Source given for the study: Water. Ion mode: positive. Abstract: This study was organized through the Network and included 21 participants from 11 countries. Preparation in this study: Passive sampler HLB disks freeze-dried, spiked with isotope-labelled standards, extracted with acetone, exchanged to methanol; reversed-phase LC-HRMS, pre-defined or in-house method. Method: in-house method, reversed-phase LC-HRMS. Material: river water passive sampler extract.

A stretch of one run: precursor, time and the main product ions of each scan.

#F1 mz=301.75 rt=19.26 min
- above 40% of base peak: 69.0445	105.0650	105.0693	107.0864	119.0823	119.0854	121.0637	131.0808	131.0840	133.0993	135.0777	143.0836	145.0958	145.0992	147.0794	155.0838	157.0973	157.1008	159.0796	159.1168	161.0921	169.1007	171.1167	183.1156	195.1168	199.1121	209.1301	299.1644

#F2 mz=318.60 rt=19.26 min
- above 40% of base peak: 95.0854	105.0650	105.0679	107.0835	119.0854	121.0637	131.0824	133.0977	133.1009	143.0803	145.0992	145.1025	155.0838	157.1008	159.1115	161.0957	169.0971	171.1167	173.0947	183.1175	197.1321	199.1121	211.1061	211.1122	213.1263	253.1197	315.1760	315.1935

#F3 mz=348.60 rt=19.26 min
- above 40% of base peak: 105.0665	105.0693	107.0835	109.0640	119.0838	121.0606	121.0637	121.0992	123.0786	131.0824	133.0977	135.0810	143.0820	145.0975	145.1025	157.0973	159.0796	159.1150	161.0957	169.1007	171.1149	173.0929	173.0984	181.0979	187.1114	213.1263	335.1707	345.1678

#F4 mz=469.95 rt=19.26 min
- above 40% of base peak: 124.9986	153.0276	181.0582	181.0620
- 10-40%: 135.0761	435.2257	437.1844	437.2284	439.1710	441.1886	441.2210	443.1961	443.2108	445.1903	445.2140	445.2199	447.2069	449.2161	455.1659	455.2108	457.2109	457.2259	457.2499	459.1913	459.1973	459.2244	461.2031	467.1829

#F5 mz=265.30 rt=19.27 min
- above 40% of base peak: 91.0537	105.0679	107.0835	119.0823	119.0853	128.0590	129.0666	129.0698	131.0840	133.0993	135.0777	143.0786	143.0853	145.0992	155.0820	157.0973	159.0796	159.1132	165.0649	165.0685	169.0971	171.1112	171.1148	173.0947	183.1175	199.1101	211.0776	213.1262

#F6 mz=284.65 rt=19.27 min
- above 40% of base peak: 95.0827	105.0679	107.0835	109.0625	119.0838	131.0808	131.0840	133.0977	143.0820	145.0975	145.1008	147.0794	155.0820	157.0973	159.0778	159.1150	161.0921	161.0957	169.1007	171.1148	173.0947	183.1137	187.1095	197.1261	199.1081	201.1279	213.1262	239.1396

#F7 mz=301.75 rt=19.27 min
- above 40% of base peak: 69.0433	86.0942	86.0968	93.0675	105.0665	107.0835	119.0838	121.0621	121.0652	121.0977	131.0840	135.0777	143.0820	143.0870	145.0992	157.0991	157.1026	159.0778	159.1097	161.0939	169.1007	171.1093	171.1130	173.0947	195.1109	199.1101	211.1102	299.1643

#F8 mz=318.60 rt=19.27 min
- above 40% of base peak: 105.0679	105.0708	107.0820	107.0849	119.0838	121.0606	121.0637	131.0824	133.0977	135.0761	145.0992	147.0760	155.0838	157.0991	159.1097	159.1132	169.0971	171.1148	173.0910	183.1137	187.1114	209.1281	211.1082	211.1449	213.1242	225.1287	255.1361	315.1585

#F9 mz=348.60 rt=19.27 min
- above 40% of base peak: 105.0679	105.0708	107.0849	119.0838	121.0621	123.0770	131.0840	133.0993	135.0761	145.0992	145.1025	157.0973	157.1008	159.1132	161.0957	171.1130	171.1167	173.0910	173.0947	213.1221	213.1262	237.1248	241.1171	331.1833	333.1689	343.1545	345.1625	345.1677

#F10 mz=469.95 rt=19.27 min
- above 40% of base peak: 124.9986	153.0259	153.0311	181.0601	435.2081	437.2313	439.2180	441.1797	441.2033	443.2049	443.2108	445.1903	445.2021	445.2229	447.2009	447.2158	449.2161	453.2061	455.1808	455.2108	457.1898	457.2379	459.2063	460.2086	461.2061	461.2121	463.2253	467.2072

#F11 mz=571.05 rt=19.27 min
- above 40% of base peak: 521.3234	531.2365
- 10-40%: 511.1862	513.2006	513.2261	515.1871	515.2222	517.2221	519.2355	521.2721	522.3400	525.2156	525.2543	527.2188	529.2451	532.2336	533.2219	538.2976	543.2043	545.2087	551.2339	555.2228	569.2303

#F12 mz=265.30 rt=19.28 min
- above 40% of base peak: 81.0673	91.0537	105.0679	107.0835	117.0686	119.0823	121.0621	129.0666	131.0824	133.0977	141.0689	143.0820	145.0992	145.1025	147.0777	155.0838	157.0991	157.1026	159.0778	159.1132	161.0921	169.0989	171.0800	171.1112	173.0929	173.0966	183.1137	201.1239

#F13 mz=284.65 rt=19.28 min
- above 40% of base peak: 105.0665	105.0693	107.0849	109.0640	119.0838	121.0637	123.0801	129.0666	131.0824	133.0993	135.0794	142.0762	143.0820	145.0992	147.0777	147.0811	155.0855	157.0991	157.1026	159.0796	159.1150	161.0939	171.1148	173.0947	181.0998	185.1291	195.1129	199.1517

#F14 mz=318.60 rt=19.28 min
- above 40% of base peak: 105.0679	105.0708	107.0835	109.0640	119.0838	119.0869	121.0621	131.0856	143.0820	143.0853	145.0992	145.1025	149.0919	155.0820	157.0991	159.0778	169.1007	171.1148	173.0929	183.1156	187.1076	209.1321	213.0914	213.1180	313.1753	315.1536	315.1735	315.1909

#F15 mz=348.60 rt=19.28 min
- above 40% of base peak: 93.0702	105.0650	105.0679	107.0820	109.0610	119.0823	121.0606	121.0637	123.0785	131.0824	133.0993	133.1025	135.0777	137.0592	145.0975	145.1008	147.0777	157.0973	157.1008	159.1115	171.1130	173.0947	173.1298	185.0947	187.1095	211.1082	213.1242	306.1592

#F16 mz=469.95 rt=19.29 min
- above 40% of base peak: 149.0919	215.1045	215.1086	437.2049	439.1798	439.2151	441.1945	441.2151	442.2006	443.1842	443.1901	443.1990	443.2227	444.2044	445.2229	445.2288	447.2068	447.2128	449.2250	451.2089	453.1852	455.2138	457.1989	457.2169	459.1612	459.1912	459.1973	467.2102

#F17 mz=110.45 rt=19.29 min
- above 40% of base peak: 55.9328	58.0642	77.0372	81.9368
- 10-40%: 51.0216	55.0543	56.9411	57.9348	59.0709	59.9286	62.9267	65.0378	67.0526	72.9358	79.0525	91.0497	91.0524	105.0679
- below 10%: 51.0246	53.0377	60.9841	70.0631	71.9285	78.0422	80.0467	81.0674	103.0515	107.0487

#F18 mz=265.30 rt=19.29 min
- above 40% of base peak: 105.0679	105.0722	107.0821	119.0838	128.0590	129.0682	131.0857	133.0993	135.0761	142.0745	143.0837	143.0871	145.0958	145.0992	147.0777	155.0873	157.0974	159.1133	159.1168	161.0939	167.0840	169.0989	171.1131	171.1167	173.0948	183.1156	187.1096	213.1243

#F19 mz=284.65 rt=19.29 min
- above 40% of base peak: 93.0688	95.0841	105.0694	107.0850	119.0854	121.0637	121.0992	123.0770	131.0825	131.0873	132.0648	133.0993	135.0778	143.0837	145.0992	147.0777	147.0811	157.0991	157.1026	159.1115	159.1151	169.0989	171.0800	171.1131	171.1167	173.0911	173.0948	181.0980

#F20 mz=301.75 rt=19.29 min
- above 40% of base peak: 69.0445	86.0942	91.0524	105.0679	105.0708	119.0823	121.0606	121.0637	133.0993	145.0992	147.0760	147.0794	157.0956	157.0991	173.0911	173.0948
- 10-40%: 107.0806	107.0850	123.0786	131.0857	135.0778	143.0820	149.0971	157.1026	173.0985	183.1137	197.1282	199.1082

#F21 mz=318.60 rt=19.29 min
- above 40% of base peak: 81.0674	81.0699	105.0679	107.0850	109.0625	119.0838	121.0637	121.0977	131.0809	131.0857	135.0794	143.0837	145.0992	149.0936	157.0974	157.1009	159.0814	169.1008	173.0929	173.0966	187.1096	195.1169	209.1302	211.1082	213.1284	225.1225	227.1386	313.1779

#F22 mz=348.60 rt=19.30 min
- above 40% of base peak: 105.0679	107.0821	107.0850	119.0823	121.0637	121.0992	123.0786	131.0825	133.0993	135.0778	135.0810	143.0820	145.1009	157.0974	158.9734	159.1151	171.1149	183.1137	185.0948	187.1115	199.1102	209.1282	213.1263	306.1544	306.1618	329.1733	329.1835	333.1664

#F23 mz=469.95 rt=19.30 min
- above 40% of base peak: 133.0977	435.2200	437.1933	439.1887	439.2034	439.2093	439.2505	441.1710	441.1887	441.2123	441.2212	443.2050	443.2110	445.1964	445.2023	445.2289	447.1803	447.1951	449.2430	451.2150	453.2212	455.2019	455.2079	457.1810	457.2290	459.2034	459.2305	463.1982

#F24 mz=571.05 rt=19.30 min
- above 40% of base peak: 521.3268	521.3364	531.2366
- 10-40%: 513.2198	513.2294	513.2453	515.2223	515.2415	517.2095	517.2574	517.2797	519.2293	521.3076	522.3209	522.3306	525.2416	527.2125	527.2254	529.2227	529.2614	531.2010	531.2205	531.2463	532.2370	539.2167	553.2565	561.2567	569.2540

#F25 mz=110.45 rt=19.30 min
- above 40% of base peak: 55.9328	58.0642	72.9358	81.9368
- 10-40%: 51.0216	55.0533	56.9411	57.9338	59.0720	59.9296	62.9278	65.0378	67.0526	77.0384	79.0538	80.0480	91.0524	105.0679
- below 10%: 53.0377	64.9258	67.9326	71.9273	71.9297	80.0505	81.0674	93.0688	103.0515	107.0487

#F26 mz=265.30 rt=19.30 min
- above 40% of base peak: 91.0537	93.0675	105.0679	107.0821	107.0864	119.0838	128.0622	129.0666	131.0841	133.0993	135.0794	141.0706	142.0745	143.0837	145.0975	145.1009	147.0777	155.0821	157.0974	157.1009	159.0779	159.1151	169.0971	169.1008	171.1131	183.1137	185.1292	187.1077

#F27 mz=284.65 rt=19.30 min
- above 40% of base peak: 81.0686	105.0679	119.0838	121.0992	123.0770	129.0650	129.0682	131.0825	133.0977	135.0794	143.0803	143.0837	145.0975	145.1026	147.0777	147.0811	157.0974	157.1009	159.0779	159.1115	161.0922	161.0975	171.1149	173.0929	173.0966	183.1156	187.1077	195.1149

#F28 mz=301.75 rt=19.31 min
- above 40% of base peak: 69.0433	86.0955	105.0694	107.0835	119.0823	119.0854	121.0637	129.0698	131.0857	135.0794	145.0975	145.1009	147.0777	149.0954	152.0151	157.0974	159.0779	159.1133	161.0957	169.0971	171.1112	171.1149	173.0948	181.0980	183.1156	187.1096	283.1684	299.1644

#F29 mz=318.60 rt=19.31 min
- above 40% of base peak: 105.0650	105.0694	107.0821	119.0854	121.0622	131.0825	131.0857	133.0993	135.0794	143.0837	145.1009	157.0974	169.0989	169.1026	171.1131	173.0948	183.1175	185.0929	195.1149	197.1282	223.1111	239.1461	265.1624	313.1680	315.1512	315.1711	315.1836	315.1886

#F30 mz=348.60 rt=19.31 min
- above 40% of base peak: 93.0688	105.0679	107.0821	107.0850	119.0838	119.0869	121.0622	123.0801	131.0825	133.0977	135.0778	143.0820	145.0975	157.0974	158.9734	159.1151	169.0971	171.1149	173.0929	183.1118	189.0889	221.1067	225.1267	264.1438	306.1593	306.1642	329.1733	343.1884

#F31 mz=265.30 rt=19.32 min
- above 40% of base peak: 91.0524	105.0679	107.0835	117.0671	119.0838	128.0606	129.0666	131.0824	131.0856	133.0977	133.1009	135.0794	143.0836	145.0992	147.1134	155.0838	157.0956	157.1008	159.1168	169.1007	171.1130	171.1167	173.0947	183.1118	183.1156	195.1149	199.1101	213.1201

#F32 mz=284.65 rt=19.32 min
- above 40% of base peak: 105.0665	105.0693	107.0864	119.0838	121.0621	131.0808	131.0840	133.0977	135.0794	143.0836	143.0870	145.0992	147.0777	149.0936	155.0803	157.0956	157.0991	159.0796	159.1115	159.1168	161.0921	171.1149	173.0910	175.1083	183.1137	185.0947	185.1310	199.1081

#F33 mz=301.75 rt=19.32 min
- above 40% of base peak: 86.0955	105.0679	119.0823	119.0854	121.0621	121.0668	123.0801	131.0856	133.1009	135.0761	143.0853	145.0975	145.1025	147.0794	155.0855	157.0973	157.1026	161.0939	169.0989	173.0910	173.0947	183.1137	187.1114	199.1121	211.1102	245.0834	297.1233	299.1643

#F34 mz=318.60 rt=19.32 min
- above 40% of base peak: 91.0524	105.0650	105.0679	107.0820	109.0610	119.0807	119.0838	121.0637	131.0840	133.0977	143.0853	145.0958	145.0992	157.0991	159.0796	159.1115	169.0989	171.1149	173.0929	195.1109	195.1149	197.0946	199.1101	213.1242	315.1536	315.1586	315.1635	315.1735

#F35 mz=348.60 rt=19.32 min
- above 40% of base peak: 105.0665	105.0693	107.0820	109.0625	119.0807	119.0838	121.0621	123.0786	133.0977	135.0761	135.0810	143.0820	145.0975	145.1008	149.0919	157.0991	169.0989	171.1130	175.1102	183.1137	199.1081	199.1121	221.1046	223.1132	264.1437	306.1543	306.1592	345.1678

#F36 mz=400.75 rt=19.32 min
- above 40% of base peak: 190.0844	389.2491
- 10-40%: 107.0820	107.0849	119.0838	121.0637	121.0992	123.0786	123.0817	133.0993	145.0992	161.0957	175.0730	187.1095	190.1521	190.1560	308.1966	308.2039	373.1601	381.2471	381.2581	383.1821	387.1801	387.1856	389.2076	389.2325	389.2408	389.2547

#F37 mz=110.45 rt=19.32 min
- above 40% of base peak: 55.9339	58.0642	72.9357	81.9355
- 10-40%: 51.0216	55.0533	56.9411	57.9337	59.0720	59.9285	62.9278	65.0367	67.0526	71.9273	77.0371	79.0525	91.0510	91.0537
- below 10%: 53.0367	55.0554	60.9852	67.0549	70.0643	81.0686	103.0515	105.0665	105.0693	105.0722

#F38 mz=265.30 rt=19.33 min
- above 40% of base peak: 105.0679	107.0820	117.0686	119.0838	119.0884	129.0666	131.0856	143.0803	143.0836	145.1008	155.0838	155.0873	157.0973	157.1008	159.1133	161.0957	169.0989	171.1130	171.1167	173.0929	181.0979	185.0928	187.1095	197.1281	199.1477	209.1301
- 10-40%: 142.0762	183.1156

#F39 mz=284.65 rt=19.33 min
- above 40% of base peak: 105.0665	105.0708	107.0820	119.0823	121.0637	129.0682	131.0824	131.0872	133.1009	135.0810	142.0762	143.0803	145.0975	145.1008	147.0777	149.0936	157.0991	159.0778	159.1133	159.1168	161.0957	169.1007	171.1149	173.0947	183.1137	197.1301	199.1081	239.1396

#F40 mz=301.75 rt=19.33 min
- above 40% of base peak: 86.0955	105.0679	105.0693	107.0835	119.0838	121.0621	121.0992	131.0856	135.0777	135.0810	143.0836	145.1008	157.1008	159.1150	161.0939	171.1149	173.0947	183.1156	245.0790	283.1707
- 10-40%: 86.0994	133.0977	147.0794	147.1151	185.0947	201.1239	209.1261	245.0834

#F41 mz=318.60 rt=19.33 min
- above 40% of base peak: 105.0679	107.0835	119.0838	123.0786	133.1009	135.0794	143.0803	145.0975	145.1008	157.0956	157.0991	159.0796	171.1149	173.0929	173.0966	197.1301	199.1101	209.1322	211.1102	217.1250	239.1374	273.1497	297.1184	313.1480	315.1586	315.1635	315.1860	315.1985

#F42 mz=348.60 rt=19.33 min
- above 40% of base peak: 105.0665	105.0693	107.0820	119.0854	121.0992	123.0770	133.0977	133.1009	135.0777	135.0810	143.0820	145.0992	147.0794	149.0953	157.0991	159.1168	161.0921	161.0975	173.0966	183.1118	183.1156	187.1095	199.1061	221.1129	225.1245	264.1505	306.1543	306.1642

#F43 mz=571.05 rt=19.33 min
- above 40% of base peak: 521.3234	521.3362
- 10-40%: 513.2038	513.2166	513.2388	513.2452	513.2675	515.1935	515.2349	521.2978	521.3042	521.3491	522.3208	522.3304	525.2318	529.2258	529.2484	531.2171	531.2236	531.2365	531.2495	533.2511	535.2662	537.1940	539.2459	541.2136	543.2502	545.2513

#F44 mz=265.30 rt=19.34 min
- above 40% of base peak: 105.0679	107.0849	117.0701	119.0838	129.0682	131.0840	133.0977	133.1009	135.0777	142.0745	143.0837	143.0870	145.1009	155.0820	155.0855	157.1008	159.1133	161.0939	165.0685	169.0989	171.1149	181.0998	183.1137	185.0928	207.9765	207.9806	209.9735	209.9776

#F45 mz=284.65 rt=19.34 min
- above 40% of base peak: 91.0524	105.0693	107.0849	119.0838	121.0637	131.0840	131.0873	132.0648	133.0977	135.0777	143.0803	143.0853	145.0992	145.1025	147.0760	147.0794	155.0820	157.0973	157.1008	159.1133	169.0971	169.1007	171.1112	171.1149	173.0947	183.1137	183.1175	199.1081

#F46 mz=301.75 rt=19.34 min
- above 40% of base peak: 86.0942	86.0968	105.0679	105.0708	107.0835	119.0808	119.0854	121.0637	121.0977	123.0817	131.0840	133.1009	143.0820	145.0958	145.1009	147.0794	149.0936	155.0855	157.0991	159.1150	161.0921	169.1007	171.1130	183.1156	187.1076	195.1149	211.1082	245.0812

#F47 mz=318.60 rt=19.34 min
- above 40% of base peak: 105.0665	105.0708	109.0640	119.0838	121.0637	131.0808	133.1026	135.0794	143.0837	145.0958	145.0992	147.0760	147.1151	149.0919	157.0991	161.0939	169.0952	169.1007	173.0929	183.1137	185.0928	197.1281	199.1081	213.1242	253.1554	313.1729	315.1660	315.1711

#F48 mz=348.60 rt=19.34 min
- above 40% of base peak: 105.0679	107.0835	119.0838	121.0621	121.0668	123.0786	131.0808	131.0840	133.0961	133.1009	135.0794	143.0820	145.0975	145.1009	147.0777	147.1151	149.0953	157.0956	157.0991	159.1150	161.0921	169.0971	171.1130	173.0947	189.0889	199.1101	253.1219	331.1527

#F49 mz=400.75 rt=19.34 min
- above 40% of base peak: 133.0993	190.0844	384.1941	384.1996	385.1992	385.2047	389.2436	389.2491
- 10-40%: 109.0640	119.0838	145.1009	161.0939	173.0947	190.0902	190.1560	373.1656	375.1751	384.1859	384.2134	385.1634	385.1937	385.2102	389.2131	389.2187	389.2602	397.1691	397.1775	399.2086

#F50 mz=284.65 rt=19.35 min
- above 40% of base peak: 91.0524	93.0675	105.0693	107.0835	109.0640	119.0838	121.0621	123.0801	131.0824	133.0977	143.0853	145.0975	147.0777	155.0803	157.0956	157.0991	157.1044	159.1115	159.1150	161.0903	161.0957	171.1130	173.0947	181.0979	183.1156	183.1194	197.1281	213.0914

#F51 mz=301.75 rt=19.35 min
- above 40% of base peak: 95.0854	105.0665	107.0820	107.0849	109.0640	119.0823	119.0854	121.0637	121.0992	133.0637	133.0993	135.0794	143.0820	145.0992	147.0794	157.0973	159.0761	159.1097	159.1150	171.1149	173.0947	183.1156	185.1291	195.1110	213.1242	245.0768	297.1765	299.1741
